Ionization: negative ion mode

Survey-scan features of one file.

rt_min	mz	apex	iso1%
3.11	323.136	3.6e2	-
3.13	654.157	7.3e1	-
3.16	122.970	4.0e1	-
3.18	203.081	3.0e2	-
3.20	483.095	6.8e1	-
3.23	771.203	1.9e3	-
3.23	164.896	3.1e1	-
3.30	625.143	8.3e2	-
3.30	451.129	4.7e1	-
3.33	428.106	1.1e3	-
3.33	617.992	2.5e2	-
3.33	618.994	2.2e2	-
3.33	613.994	1.5e2	-
3.33	633.993	3.8e1	-
3.35	492.102	1.2e5	25
3.35	448.059	2.4e3	-
3.35	572.068	9.6e2	-
3.35	619.992	3.4e2	-
3.35	444.104	1.4e2	-
3.35	290.985	1.3e2	-
3.37	495.109	5.7e2	-
3.37	450.056	5.0e2	47
3.37	463.056	2.2e2	-
3.37	445.045	1.2e2	-
3.38	504.974	6.8e1	-
3.42	594.141	8.5e2	33
3.42	650.061	1.4e2	-
3.42	648.054	8.4e1	-
3.42	652.066	7.5e1	-
3.42	720.001	5.0e1	-
3.42	156.897	3.2e1	-
3.42	721.017	2.5e1	-
3.44	741.192	3.3e2	-
3.45	158.896	2.7e1	-
3.47	160.893	4.7e1	-
3.52	755.208	4.5e3	38
3.55	178.844	3.3e1	-
3.57	1829.473	3.0e3	-
3.57	611.164	2.2e3	26
3.57	1217.292	2.2e3	-
